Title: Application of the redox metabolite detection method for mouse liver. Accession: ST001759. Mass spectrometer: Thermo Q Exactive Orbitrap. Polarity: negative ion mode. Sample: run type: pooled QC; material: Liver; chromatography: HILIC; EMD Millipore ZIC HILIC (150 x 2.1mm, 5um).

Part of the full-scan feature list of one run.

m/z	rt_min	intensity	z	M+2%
519.980	9.10	2.2e5	-	-
276.987	9.10	2.1e5	-	-
260.992	9.10	1.8e5	-	-
407.013	9.10	1.7e5	-	-
278.999	9.10	1.7e5	-	-
96.977	9.10	1.5e5	-	-
596.086	9.10	1.3e5	-	-
539.025	9.10	1.1e5	-	-
364.991	9.10	1.1e5	-	-
391.032	9.10	9.8e4	-	-
437.021	9.10	9.4e4	-	-
392.053	9.10	7.8e4	-	-
229.986	9.10	7.6e4	-	-
324.017	9.10	7.2e4	-	-
350.976	9.10	7.2e4	-	-
514.019	9.10	7.2e4	-	-
493.124	9.10	7.0e4	-	-
284.267	9.10	7.0e4	-	-
286.978	9.10	7.0e4	-	-
157.014	9.12	1.3e5	-	-
106.981	9.12	1.2e5	-	-
346.078	9.12	1.2e5	-	-
235.170	9.12	9.8e4	-	-
130.087	9.12	9.6e4	-	-
242.220	9.12	8.3e4	-	-
364.041	9.12	6.4e4	-	-
112.988	9.15	2.4e5	-	-
115.040	9.15	2.0e5	-	-
239.059	9.15	8.2e4	-	-
118.041	9.15	7.9e4	-	-
323.025	9.15	7.7e4	-	-
530.073	9.15	6.8e4	-	-
250.026	9.15	6.1e4	-	-
125.004	9.17	3.0e5	-	-
251.018	9.17	2.2e5	-	-
749.086	9.17	1.4e5	-	-
521.034	9.17	1.4e5	-	-
259.984	9.17	1.3e5	-	-
273.000	9.17	8.9e4	-	-
411.984	9.17	6.6e4	-	-
340.125	9.17	6.0e4	-	-
390.049	9.17	5.9e4	-	-
228.205	9.17	5.7e4	-	-
326.187	9.17	4.7e4	-	-
626.064	9.19	2.7e4	-	-
80.965	9.20	2.4e5	-	-
624.068	9.20	1.6e5	-	-
123.999	9.20	1.2e5	-	-
245.078	9.20	5.6e4	-	-
369.057	9.20	4.7e4	-	-
646.051	9.20	4.6e4	-	-
175.047	9.22	1.2e5	-	-
665.071	9.22	5.6e4	-	-
227.071	9.22	5.0e4	-	-
349.043	9.22	4.8e4	-	-
340.203	9.22	3.1e4	-	-
535.074	9.22	3.1e4	-	-
259.984	9.24	1.3e5	-	-
308.981	9.24	9.5e4	-	-
253.057	9.25	8.6e4	-	-
239.060	9.25	8.1e4	-	-
276.987	9.25	5.8e4	-	-
572.996	9.25	5.0e4	-	-
267.233	9.25	4.5e4	-	-
383.101	9.25	3.6e4	-	-
347.043	9.25	3.5e4	-	-
523.030	9.25	3.4e4	-	-
581.102	9.25	3.0e4	-	-
549.060	9.25	2.9e4	-	-
239.140	9.25	2.9e4	-	-
396.005	9.25	2.6e4	-	-
838.141	9.27	2.3e5	1	-
196.054	9.27	2.0e5	-	-
95.980	9.27	1.7e5	-	-
164.000	9.27	1.1e5	-	-
340.125	9.27	1.0e5	-	-
166.054	9.27	8.6e4	-	-
163.025	9.27	8.5e4	-	-
146.059	9.27	8.1e4	-	-
123.902	9.27	8.1e4	-	-
73.569	9.27	5.5e4	-	-
275.013	9.27	5.4e4	-	-
144.078	9.27	5.4e4	-	-
418.001	9.27	5.2e4	-	-
136.040	9.27	5.1e4	-	-
371.067	9.27	4.9e4	-	-
130.015	9.27	4.9e4	-	-
278.002	9.27	4.8e4	-	-
254.221	9.27	3.9e4	-	-
221.182	9.27	3.8e4	-	-
272.007	9.27	3.8e4	-	-
242.221	9.27	3.8e4	-	-
298.047	9.27	3.5e4	-	-
428.933	9.27	3.4e4	-	-
354.992	9.27	3.4e4	-	-
396.019	9.27	3.3e4	-	-
443.105	9.27	3.3e4	-	-
408.013	9.27	3.2e4	-	-
374.054	9.27	3.1e4	-	-
225.186	9.27	2.8e4	-	-
506.096	9.29	4.2e4	-	-
267.072	9.29	1.4e5	1	-
151.527	9.29	7.5e4	-	-
184.979	9.29	6.4e4	-	-
159.030	9.29	5.5e4	-	-
105.936	9.29	4.9e4	-	-
469.018	9.29	4.5e4	-	-
254.034	9.29	3.8e4	-	-
537.023	9.29	3.8e4	-	-
362.050	9.29	3.5e4	-	-
399.095	9.29	3.4e4	-	-
364.089	9.32	1.5e5	1	-
603.084	9.32	9.0e4	1	26
113.036	9.32	7.6e4	-	-
339.057	9.32	5.0e4	-	-
273.085	9.32	2.7e4	-	-
131.046	9.34	2.4e5	-	-
286.060	9.34	2.1e5	1	-
167.044	9.34	1.9e5	-	-
364.991	9.34	1.5e5	-	-
121.041	9.34	1.5e5	-	-
319.048	9.34	1.3e5	-	-
185.969	9.34	1.3e5	-	-
258.985	9.34	1.1e5	-	-
144.067	9.34	1.0e5	-	-
394.993	9.34	9.5e4	-	-
138.986	9.34	8.9e4	-	-
170.046	9.34	8.8e4	-	-
292.059	9.34	8.0e4	-	-
350.976	9.34	7.7e4	-	-
259.977	9.34	6.8e4	-	-
175.010	9.34	6.4e4	-	-
229.986	9.34	6.4e4	-	-
809.103	9.34	5.1e4	-	-
343.076	9.34	4.7e4	-	-
362.993	9.34	4.0e4	-	-
86.025	9.34	3.2e4	-	-
625.068	9.34	3.0e4	-	-
349.059	9.34	3.0e4	-	-
562.037	9.34	2.9e4	-	-
337.042	9.34	2.7e4	-	-
426.937	9.36	2.1e5	1	-
340.125	9.36	7.8e4	-	-
372.087	9.36	6.2e4	-	-
535.027	9.37	1.8e5	-	-
273.092	9.37	1.6e5	-	-
478.069	9.37	1.5e5	1	9
200.056	9.37	8.0e4	-	-
190.036	9.37	6.5e4	-	-
220.147	9.37	4.9e4	-	-
137.967	9.37	3.6e4	-	-
241.145	9.37	3.2e4	-	-
202.029	9.37	2.7e4	-	-
558.066	9.39	2.5e4	-	-
682.132	9.39	6.9e4	-	-
187.109	9.39	5.8e4	-	-
684.088	9.39	4.5e4	1	-
112.040	9.39	3.7e4	-	-
269.212	9.39	2.7e4	-	-
166.023	9.39	2.6e4	-	-
449.109	9.41	2.8e4	-	-
529.086	9.42	6.5e4	-	-
143.046	9.42	5.7e4	-	-
96.985	9.42	2.9e4	-	-
500.051	9.44	7.7e4	-	-
150.002	9.44	4.4e4	-	-
116.035	9.44	3.4e4	-	-
113.061	9.44	3.3e4	-	-
306.084	9.44	2.6e4	-	-
341.109	9.47	8.1e4	-	-
141.092	9.47	5.0e4	-	-
551.068	9.47	4.2e4	-	-
280.237	9.47	2.8e4	-	-
295.885	9.49	6.4e4	-	-
321.131	9.49	3.9e4	-	-
426.938	9.49	3.3e5	1	10
286.060	9.49	2.0e5	-	-
364.991	9.49	1.8e5	1	-
260.993	9.49	1.6e5	-	-
340.125	9.49	8.9e4	-	-
319.048	9.49	8.8e4	-	-
155.000	9.49	8.3e4	-	-
229.986	9.49	8.3e4	-	-
166.054	9.49	7.6e4	-	-
350.975	9.49	6.7e4	-	-
275.013	9.49	5.8e4	-	-
297.883	9.49	5.4e4	-	-
326.188	9.49	5.0e4	-	-
362.993	9.49	4.7e4	1	-
416.947	9.49	4.6e4	-	-
536.030	9.49	4.4e4	-	-
321.985	9.49	4.1e4	-	-
391.001	9.49	3.7e4	-	-
122.968	9.49	3.6e4	-	-
103.999	9.49	3.6e4	-	-
88.988	9.49	3.4e4	-	-
393.049	9.49	3.1e4	-	-
228.997	9.49	3.0e4	-	-
539.025	9.49	2.9e4	-	-
278.947	9.49	2.9e4	-	-
